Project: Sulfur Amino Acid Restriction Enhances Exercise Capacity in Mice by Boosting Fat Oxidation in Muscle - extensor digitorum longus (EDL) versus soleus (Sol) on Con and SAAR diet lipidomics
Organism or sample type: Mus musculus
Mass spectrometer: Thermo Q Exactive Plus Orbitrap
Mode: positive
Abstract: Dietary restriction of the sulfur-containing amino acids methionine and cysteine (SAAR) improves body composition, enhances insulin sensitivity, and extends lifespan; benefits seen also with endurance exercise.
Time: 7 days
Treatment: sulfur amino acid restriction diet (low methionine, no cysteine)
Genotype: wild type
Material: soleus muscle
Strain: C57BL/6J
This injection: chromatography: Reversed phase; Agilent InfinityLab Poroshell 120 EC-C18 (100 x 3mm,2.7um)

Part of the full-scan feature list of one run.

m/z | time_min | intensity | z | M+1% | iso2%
622.649 | 18.30 | 4.9e5 | 1 | 51 | -
692.727 | 18.30 | 4.7e5 | 1 | 53 | -
788.750 | 18.30 | 4.6e5 | - | - | -
542.492 | 18.30 | 2.7e5 | - | - | -
805.748 | 18.30 | 2.6e5 | - | - | -
830.770 | 18.30 | 2.3e5 | - | - | -
525.466 | 18.32 | 1.2e6 | 1 | 34 | -
816.754 | 18.32 | 3.1e5 | 1 | 47 | -
918.811 | 18.35 | 1.7e6 | 1 | 54 | -
818.719 | 18.35 | 9.5e5 | 1 | 55 | -
880.759 | 18.35 | 6.2e5 | 1 | 58 | -
814.444 | 18.35 | 5.8e5 | 1 | 43 | -
698.628 | 18.35 | 3.2e5 | 1 | 53 | -
832.699 | 18.35 | 1.9e5 | - | - | -
812.487 | 18.37 | 4.1e5 | - | - | -
542.514 | 18.37 | 3.9e5 | - | - | -
934.806 | 18.37 | 2.2e5 | - | - | -
876.767 | 18.37 | 1.9e5 | - | - | -
603.534 | 18.37 | 1.7e5 | - | - | -
832.737 | 18.39 | 1.1e6 | 1 | 60 | 14
767.614 | 18.39 | 5.9e5 | 1 | 46 | -
891.568 | 18.39 | 5.1e5 | 1 | 55 | -
512.300 | 18.39 | 4.7e5 | - | - | -
556.529 | 18.39 | 4.6e5 | - | - | -
828.698 | 18.39 | 4.5e5 | 1 | 67 | -
727.578 | 18.39 | 4.0e5 | 1 | 47 | -
710.592 | 18.39 | 2.6e5 | - | - | -
277.179 | 18.39 | 1.9e5 | - | - | -
902.780 | 18.39 | 1.8e5 | - | - | -
836.675 | 18.39 | 1.8e5 | - | - | -
844.737 | 18.42 | 1.1e6 | 1 | 50 | -
464.373 | 18.42 | 5.7e5 | - | - | -
377.214 | 18.42 | 4.8e5 | - | - | -
780.755 | 18.42 | 3.6e5 | - | - | -
946.842 | 18.42 | 3.6e5 | 1 | 60 | -
600.556 | 18.42 | 2.2e5 | - | - | -
724.644 | 18.44 | 1.5e6 | 1 | 45 | -
774.659 | 18.44 | 1.4e6 | - | - | -
479.392 | 18.44 | 7.1e5 | - | - | -
906.775 | 18.44 | 6.9e5 | 1 | 54 | -
300.231 | 18.44 | 4.0e5 | - | - | -
617.586 | 18.44 | 2.3e5 | - | - | -
906.811 | 18.44 | 2.1e5 | 1 | 66 | -
255.210 | 18.44 | 2.1e5 | - | - | -
812.674 | 18.46 | 1.0e6 | 1 | 62 | -
901.682 | 18.46 | 4.9e5 | 1 | 57 | -
314.247 | 18.46 | 3.4e5 | - | - | -
934.842 | 18.46 | 2.5e5 | 1 | 80 | -
269.226 | 18.46 | 2.4e5 | - | - | -
418.258 | 18.49 | 1.7e6 | - | - | -
889.767 | 18.49 | 1.3e6 | - | - | -
466.258 | 18.49 | 8.6e5 | - | - | -
988.787 | 18.49 | 5.2e5 | 1 | 63 | -
868.795 | 18.49 | 4.5e5 | 1 | 61 | -
265.252 | 18.49 | 3.5e5 | - | - | -
832.882 | 18.49 | 3.2e5 | 1 | 59 | -
451.487 | 18.49 | 3.0e5 | - | - | -
932.791 | 18.49 | 3.0e5 | 1 | 75 | -
321.314 | 18.49 | 2.8e5 | - | - | -
840.764 | 18.49 | 2.8e5 | - | - | -
429.320 | 18.49 | 2.2e5 | - | - | -
468.513 | 18.49 | 2.1e5 | - | - | -
325.309 | 18.49 | 2.0e5 | - | - | -
550.591 | 18.49 | 2.0e5 | - | - | -
436.268 | 18.51 | 1.3e6 | - | - | -
858.753 | 18.51 | 9.8e5 | 1 | 65 | -
484.268 | 18.51 | 9.1e5 | 1 | 29 | -
870.753 | 18.51 | 7.6e5 | 1 | 63 | -
539.482 | 18.51 | 6.3e5 | - | - | -
793.630 | 18.51 | 6.0e5 | 1 | 56 | -
251.164 | 18.51 | 4.1e5 | - | - | -
654.602 | 18.51 | 3.6e5 | - | - | -
777.717 | 18.51 | 3.3e5 | - | - | -
817.708 | 18.51 | 2.7e5 | - | - | -
377.195 | 18.51 | 2.4e5 | - | - | -
734.810 | 18.51 | 2.2e5 | - | - | -
892.722 | 18.51 | 2.2e5 | 1 | 88 | -
522.524 | 18.53 | 2.7e5 | - | - | -
402.207 | 18.53 | 2.4e5 | - | - | -
796.739 | 18.53 | 1.8e5 | - | - | -
505.497 | 18.53 | 1.7e5 | - | - | -
782.723 | 18.56 | 4.0e5 | 1 | 64 | -
465.502 | 18.56 | 3.3e5 | - | - | -
440.267 | 18.56 | 2.9e5 | - | - | -
960.857 | 18.56 | 2.8e5 | 1 | 66 | -
894.811 | 18.58 | 1.3e6 | 1 | 67 | 21
540.534 | 18.58 | 1.2e6 | 1 | 37 | -
852.706 | 18.58 | 8.5e5 | 1 | 62 | 37
607.493 | 18.58 | 6.6e5 | 1 | 43 | -
766.692 | 18.58 | 4.9e5 | 1 | 42 | 27
743.616 | 18.58 | 3.0e5 | - | - | -
972.858 | 18.58 | 2.5e5 | 1 | 67 | -
690.978 | 18.58 | 2.3e5 | - | - | -
808.702 | 18.58 | 2.3e5 | - | - | -
256.263 | 18.58 | 2.2e5 | - | - | -
914.780 | 18.60 | 1.5e6 | 1 | 65 | -
808.738 | 18.60 | 1.4e6 | 1 | 55 | 14
853.680 | 18.60 | 6.2e5 | 1 | 57 | 71
968.910 | 18.60 | 5.6e5 | 1 | 74 | -
598.576 | 18.60 | 5.1e5 | 1 | 40 | -
581.550 | 18.60 | 3.4e5 | - | - | -
951.883 | 18.60 | 3.0e5 | 1 | 96 | -
509.362 | 18.60 | 2.9e5 | - | - | -
482.529 | 18.60 | 2.2e5 | - | - | -
523.378 | 18.60 | 2.1e5 | - | - | -
732.660 | 18.60 | 1.9e5 | - | - | -
823.506 | 18.60 | 1.8e5 | - | - | -
877.680 | 18.63 | 1.1e6 | 1 | 67 | 23
920.827 | 18.63 | 1.0e6 | 1 | 54 | -
884.768 | 18.63 | 7.6e5 | 1 | 53 | -
818.733 | 18.63 | 6.8e5 | - | - | -
748.826 | 18.63 | 6.0e5 | 1 | 56 | -
891.696 | 18.63 | 4.5e5 | 1 | 54 | -
819.644 | 18.63 | 4.1e5 | 1 | 48 | -
619.638 | 18.63 | 3.8e5 | 1 | 44 | -
713.549 | 18.63 | 3.7e5 | - | - | -
645.487 | 18.63 | 3.7e5 | - | - | -
555.513 | 18.63 | 3.7e5 | - | - | -
826.668 | 18.63 | 3.6e5 | 1 | 68 | -
603.440 | 18.63 | 3.4e5 | - | - | -
535.377 | 18.63 | 3.3e5 | - | - | -
833.584 | 18.63 | 3.2e5 | - | - | -
467.315 | 18.63 | 3.1e5 | - | - | -
577.424 | 18.63 | 3.0e5 | - | - | -
908.790 | 18.63 | 2.7e5 | - | - | -
399.252 | 18.63 | 2.3e5 | - | - | -
591.440 | 18.63 | 2.2e5 | - | - | -
536.380 | 18.63 | 2.0e5 | - | - | -
671.502 | 18.63 | 1.7e5 | - | - | -
780.708 | 18.63 | 1.7e5 | - | - | -
636.664 | 18.65 | 5.5e5 | 1 | 39 | -
918.738 | 18.65 | 3.9e5 | 1 | 81 | -
838.690 | 18.67 | 1.1e6 | 1 | 65 | -
834.717 | 18.67 | 3.0e5 | 1 | 61 | -
612.592 | 18.67 | 2.9e5 | - | - | -
548.539 | 18.67 | 2.1e5 | - | - | -
793.710 | 18.70 | 7.4e5 | - | - | -
611.456 | 18.70 | 5.4e5 | 1 | 44 | -
896.769 | 18.70 | 4.1e5 | 1 | 72 | -
706.742 | 18.70 | 3.6e5 | 1 | 66 | -
904.795 | 18.70 | 2.6e5 | 1 | 68 | -
547.471 | 18.70 | 1.8e5 | - | - | -
820.737 | 18.72 | 1.3e6 | 1 | 61 | -
769.630 | 18.72 | 9.0e5 | 1 | 56 | -
826.690 | 18.72 | 5.5e5 | 1 | 60 | -
726.659 | 18.72 | 5.2e5 | 1 | 50 | -
467.409 | 18.72 | 2.3e5 | - | - | -
781.693 | 18.72 | 1.9e5 | - | - | -
856.738 | 18.72 | 1.9e5 | - | - | -
807.725 | 18.72 | 1.9e5 | - | - | -
910.784 | 18.74 | 5.5e5 | 1 | 52 | -
550.591 | 18.74 | 5.4e5 | - | - | -
930.810 | 18.74 | 2.4e5 | - | - | -
906.919 | 18.74 | 2.2e5 | - | - | -
478.316 | 18.77 | 1.4e6 | - | - | -
944.754 | 18.77 | 5.3e5 | 1 | 66 | -
650.680 | 18.77 | 5.2e5 | 1 | 53 | -
845.661 | 18.77 | 3.0e5 | 1 | 59 | -
860.733 | 18.77 | 3.0e5 | - | - | -
944.827 | 18.77 | 3.0e5 | 1 | 75 | -
491.409 | 18.77 | 2.2e5 | - | - | -
880.701 | 18.77 | 1.8e5 | - | - | -
633.653 | 18.79 | 3.9e5 | 1 | 41 | -
876.797 | 18.79 | 3.6e5 | - | - | -
866.555 | 18.79 | 2.1e5 | - | - | -
508.414 | 18.79 | 2.0e5 | - | - | -
833.663 | 18.79 | 1.9e5 | - | - | -
461.289 | 18.79 | 1.9e5 | - | - | -
418.221 | 18.81 | 5.2e5 | - | - | -
437.272 | 18.81 | 3.9e5 | - | - | -
919.598 | 18.81 | 3.6e5 | - | - | -
842.476 | 18.81 | 2.7e5 | - | - | -
493.424 | 18.81 | 2.5e5 | - | - | -
746.703 | 18.81 | 2.0e5 | - | - | -
934.806 | 18.81 | 1.8e5 | - | - | -
904.759 | 18.81 | 1.7e5 | - | - | -
419.261 | 18.84 | 4.7e5 | - | - | -
526.316 | 18.84 | 4.6e5 | 1 | 28 | -
720.758 | 18.84 | 4.2e5 | 1 | 56 | -
592.508 | 18.84 | 4.2e5 | 1 | 36 | -
479.319 | 18.84 | 4.0e5 | - | - | -
922.784 | 18.84 | 3.2e5 | 1 | 63 | -
467.261 | 18.84 | 2.9e5 | - | - | -
573.487 | 18.84 | 2.3e5 | - | - | -
932.936 | 18.84 | 2.0e5 | - | - | -
436.232 | 18.84 | 2.0e5 | - | - | -
570.545 | 18.86 | 1.3e6 | 1 | 35 | -
567.513 | 18.86 | 7.7e5 | 1 | 45 | -
556.508 | 18.86 | 5.6e5 | 1 | 41 | -
798.690 | 18.86 | 4.4e5 | - | - | -
539.481 | 18.86 | 3.6e5 | 1 | 49 | -
340.348 | 18.86 | 2.9e5 | - | - | -
626.587 | 18.86 | 2.4e5 | - | - | -
906.717 | 18.86 | 2.2e5 | - | - | -
859.678 | 18.86 | 2.2e5 | - | - | -
584.560 | 18.88 | 7.5e5 | 1 | 37 | -
763.845 | 18.88 | 4.3e5 | - | - | -
584.539 | 18.88 | 3.2e5 | - | - | -
946.740 | 18.88 | 2.6e5 | - | - | -
553.497 | 18.91 | 1.3e6 | 1 | 43 | -
890.721 | 18.91 | 1.2e6 | 1 | 67 | -
929.713 | 18.91 | 6.7e5 | 1 | 77 | 32
570.524 | 18.91 | 4.2e5 | - | - | -
871.676 | 18.91 | 3.7e5 | 1 | 64 | -
930.774 | 18.91 | 2.8e5 | - | - | -
872.732 | 18.91 | 2.6e5 | - | - | -
837.635 | 18.91 | 2.6e5 | - | - | -
753.567 | 18.91 | 1.8e5 | - | - | -
920.753 | 18.93 | 1.4e6 | 1 | 56 | -
783.671 | 18.93 | 1.3e6 | 1 | 51 | -
797.686 | 18.93 | 7.5e5 | - | - | -
820.717 | 18.93 | 6.8e5 | - | - | -
936.800 | 18.93 | 4.8e5 | 1 | 76 | -
874.930 | 18.93 | 3.0e5 | 1 | 50 | -
796.738 | 18.93 | 2.9e5 | - | - | -
739.701 | 18.93 | 2.7e5 | - | - | -
817.450 | 18.93 | 2.7e5 | - | - | -
858.734 | 18.93 | 2.5e5 | - | - | -
887.751 | 18.93 | 2.1e5 | - | - | -
810.754 | 18.95 | 9.9e5 | 1 | 48 | 23
762.841 | 18.95 | 7.2e5 | - | - | -
599.502 | 18.95 | 2.9e5 | - | - | -
799.679 | 18.95 | 2.8e5 | 1 | 61 | -
833.741 | 18.95 | 2.5e5 | - | - | -
809.662 | 18.95 | 2.3e5 | - | - | -
763.702 | 18.95 | 1.9e5 | - | - | -
784.778 | 18.95 | 1.7e5 | - | - | -
878.722 | 18.98 | 5.5e5 | 1 | 64 | -
825.772 | 18.98 | 2.9e5 | - | - | -
822.753 | 19.00 | 1.2e6 | 1 | 64 | -
771.645 | 19.00 | 7.3e5 | 1 | 44 | -
897.692 | 19.00 | 5.0e5 | 1 | 63 | -
882.716 | 19.00 | 3.7e5 | 1 | 59 | -
948.800 | 19.00 | 2.7e5 | 1 | 88 | -
467.408 | 19.00 | 2.7e5 | - | - | -
776.857 | 19.00 | 2.6e5 | - | - | -
946.768 | 19.02 | 1.2e6 | 1 | 60 | -
550.555 | 19.02 | 5.7e5 | 1 | 39 | -
713.654 | 19.02 | 5.2e5 | 1 | 71 | -
479.518 | 19.02 | 4.6e5 | - | - | -
496.544 | 19.02 | 3.4e5 | - | - | -
545.455 | 19.02 | 2.9e5 | - | - | -
897.754 | 19.02 | 2.7e5 | - | - | -
846.732 | 19.04 | 5.8e5 | - | - | -
284.294 | 19.04 | 3.3e5 | - | - | -
970.805 | 19.04 | 2.5e5 | - | - | -
841.942 | 19.04 | 2.2e5 | 1 | 60 | -
910.746 | 19.04 | 2.1e5 | - | - | -
863.650 | 19.04 | 2.0e5 | - | - | -
825.695 | 19.04 | 1.9e5 | - | - | -
705.630 | 19.04 | 1.8e5 | - | - | -
568.565 | 19.07 | 1.0e6 | 1 | 43 | -
493.424 | 19.07 | 4.2e5 | - | - | -
635.524 | 19.07 | 4.1e5 | - | - | -
835.677 | 19.07 | 4.0e5 | 1 | 46 | -
533.528 | 19.07 | 3.5e5 | - | - | -
974.815 | 19.07 | 3.0e5 | 1 | 73 | -
908.751 | 19.07 | 2.6e5 | - | - | -
838.749 | 19.07 | 2.4e5 | - | - | -
913.766 | 19.07 | 2.0e5 | - | - | -
546.400 | 19.07 | 1.8e5 | - | - | -
283.174 | 19.07 | 1.7e5 | - | - | -
754.738 | 19.09 | 6.7e5 | - | - | -
664.695 | 19.09 | 4.2e5 | 1 | 58 | -
734.774 | 19.09 | 4.2e5 | - | - | -
962.815 | 19.09 | 4.2e5 | - | - | -
904.737 | 19.09 | 3.7e5 | 1 | 43 | -
920.768 | 19.09 | 3.4e5 | - | - | -
785.678 | 19.09 | 2.2e5 | - | - | -
692.014 | 19.09 | 2.1e5 | - | - | -
462.305 | 19.09 | 1.7e5 | - | - | -
797.661 | 19.11 | 1.7e6 | 1 | 48 | -
754.690 | 19.11 | 1.2e6 | 1 | 58 | 27
834.754 | 19.11 | 7.8e5 | 1 | 55 | -
864.764 | 19.11 | 7.5e5 | 1 | 72 | -
493.533 | 19.11 | 4.8e5 | - | - | -
510.560 | 19.11 | 4.3e5 | - | - | -
791.996 | 19.11 | 4.0e5 | 1 | 55 | -
906.774 | 19.11 | 3.9e5 | 1 | 46 | -
908.733 | 19.11 | 3.8e5 | 1 | 73 | -
940.795 | 19.11 | 3.7e5 | 1 | 81 | -
851.710 | 19.11 | 3.4e5 | 1 | 68 | -
666.599 | 19.11 | 2.9e5 | - | - | -
513.303 | 19.11 | 2.0e5 | - | - | -
518.332 | 19.11 | 1.9e5 | - | - | -
880.737 | 19.14 | 1.3e6 | 1 | 66 | -
575.502 | 19.14 | 7.9e5 | 1 | 40 | -
495.440 | 19.14 | 5.4e5 | - | - | -
933.763 | 19.14 | 4.7e5 | 1 | 57 | -
571.471 | 19.14 | 4.2e5 | - | - | -
793.424 | 19.14 | 3.2e5 | - | - | -
647.668 | 19.14 | 3.0e5 | - | - | -
661.684 | 19.14 | 2.8e5 | 1 | 59 | -
867.923 | 19.14 | 2.7e5 | - | - | -
801.762 | 19.14 | 2.2e5 | - | - | -
288.253 | 19.14 | 2.0e5 | - | - | -
861.690 | 19.14 | 2.0e5 | - | - | -
316.320 | 19.14 | 1.8e5 | - | - | -
519.440 | 19.16 | 1.1e6 | 1 | 28 | -
923.770 | 19.16 | 6.2e5 | - | - | -
817.980 | 19.16 | 5.1e5 | - | - | -
679.714 | 19.16 | 3.1e5 | - | - | -
966.752 | 19.16 | 2.8e5 | - | - | -
869.559 | 19.16 | 2.3e5 | - | - | -
502.373 | 19.16 | 2.1e5 | - | - | -
504.352 | 19.16 | 1.9e5 | - | - | -
549.477 | 19.16 | 1.7e5 | - | - | -
521.455 | 19.18 | 1.6e6 | - | - | -
819.471 | 19.18 | 8.4e5 | 1 | 55 | -
801.694 | 19.18 | 6.1e5 | 1 | 76 | -
776.713 | 19.18 | 5.2e5 | - | - | -
748.790 | 19.18 | 4.7e5 | - | - | -
946.804 | 19.18 | 4.5e5 | 1 | 54 | -
762.805 | 19.18 | 4.5e5 | 1 | 48 | -
928.795 | 19.18 | 3.5e5 | - | - | -
898.748 | 19.18 | 2.8e5 | 1 | 80 | -
735.777 | 19.18 | 2.1e5 | - | - | -
649.659 | 19.18 | 1.9e5 | - | - | -
507.549 | 19.18 | 1.8e5 | - | - | -
709.024 | 19.18 | 1.7e5 | - | - | -
890.779 | 19.21 | 1.3e6 | 1 | 57 | -
932.787 | 19.21 | 5.6e5 | 1 | 71 | -
601.518 | 19.21 | 5.5e5 | 1 | 44 | -
875.752 | 19.21 | 3.6e5 | - | - | -
767.675 | 19.21 | 2.5e5 | - | - | -
976.832 | 19.23 | 1.5e6 | 1 | 63 | -
899.708 | 19.23 | 1.4e6 | 1 | 71 | 24
906.751 | 19.23 | 9.0e5 | - | - | -
959.776 | 19.23 | 2.9e5 | 1 | 78 | -
520.347 | 19.23 | 2.2e5 | - | - | -
922.785 | 19.25 | 1.0e6 | - | - | -
783.773 | 19.25 | 7.8e5 | - | - | -
644.560 | 19.25 | 4.7e5 | - | - | -
597.487 | 19.25 | 4.4e5 | - | - | -
818.979 | 19.25 | 3.7e5 | - | - | -
749.793 | 19.25 | 2.8e5 | - | - | -
948.783 | 19.28 | 8.2e5 | - | - | -
950.794 | 19.28 | 7.4e5 | 1 | 43 | -
665.596 | 19.28 | 7.4e5 | - | - | -
745.700 | 19.28 | 6.0e5 | - | - | -
972.822 | 19.28 | 5.6e5 | 1 | 64 | -
884.731 | 19.28 | 4.8e5 | - | - | -
545.455 | 19.28 | 4.5e5 | 1 | 45 | -
923.705 | 19.28 | 3.4e5 | - | - | -
954.811 | 19.28 | 2.6e5 | - | - | -
697.643 | 19.28 | 2.0e5 | - | - | -
966.809 | 19.28 | 2.0e5 | - | - | -
744.679 | 19.28 | 1.9e5 | - | - | -
546.399 | 19.28 | 1.9e5 | - | - | -
830.766 | 19.28 | 1.8e5 | - | - | -
728.700 | 19.28 | 1.8e5 | - | - | -
886.783 | 19.30 | 1.4e6 | 1 | 56 | -
843.957 | 19.30 | 1.3e6 | 1 | 57 | -
916.794 | 19.30 | 1.1e6 | 1 | 79 | -
548.475 | 19.30 | 1.1e6 | - | - | -
886.766 | 19.30 | 7.1e5 | - | - | -
845.510 | 19.30 | 6.0e5 | 1 | 64 | -
907.755 | 19.30 | 5.0e5 | - | - | -
800.757 | 19.30 | 4.7e5 | - | - | -
924.761 | 19.30 | 4.5e5 | - | - | -
863.690 | 19.30 | 4.2e5 | - | - | -
955.811 | 19.30 | 3.8e5 | - | - | -
849.754 | 19.30 | 3.6e5 | - | - | -
865.666 | 19.30 | 3.2e5 | - | - | -
493.407 | 19.30 | 3.2e5 | - | - | -
969.826 | 19.30 | 3.1e5 | - | - | -
690.017 | 19.30 | 2.1e5 | - | - | -
536.164 | 19.30 | 1.8e5 | - | - | -
852.798 | 19.32 | 1.3e6 | 1 | 51 | 30
827.711 | 19.32 | 1.0e6 | 1 | 75 | -
845.531 | 19.32 | 9.9e5 | 1 | 60 | -
958.802 | 19.32 | 7.0e5 | 1 | 36 | -
900.761 | 19.32 | 5.5e5 | - | - | -
824.767 | 19.32 | 5.5e5 | - | - | -
624.638 | 19.32 | 4.4e5 | 1 | 47 | -
598.576 | 19.32 | 4.1e5 | - | - | -
767.777 | 19.32 | 4.0e5 | - | - | -
816.756 | 19.32 | 3.9e5 | - | - | -
476.321 | 19.32 | 2.5e5 | - | - | -
283.174 | 19.32 | 2.0e5 | - | - | -
932.770 | 19.35 | 9.3e5 | 1 | 61 | -
910.748 | 19.35 | 3.3e5 | - | - | -
738.745 | 19.35 | 3.0e5 | - | - | -
924.782 | 19.37 | 4.3e5 | - | - | -
980.827 | 19.37 | 3.7e5 | - | - | -
700.606 | 19.37 | 2.8e5 | - | - | -
838.528 | 19.37 | 2.6e5 | - | - | -
751.071 | 19.37 | 2.3e5 | - | - | -
777.821 | 19.37 | 1.8e5 | - | - | -
869.933 | 19.39 | 1.4e6 | - | - | -
942.810 | 19.39 | 1.2e6 | 1 | 63 | -
871.582 | 19.39 | 7.4e5 | - | - | -
788.750 | 19.39 | 6.9e5 | - | - | -
753.763 | 19.39 | 6.3e5 | - | - | -
495.440 | 19.39 | 5.2e5 | 1 | 20 | -
866.782 | 19.39 | 4.6e5 | - | - | -
984.820 | 19.39 | 4.5e5 | 1 | 73 | -
968.766 | 19.39 | 4.4e5 | 1 | 61 | -
279.158 | 19.39 | 3.8e5 | - | - | -
663.639 | 19.39 | 3.2e5 | - | - | -
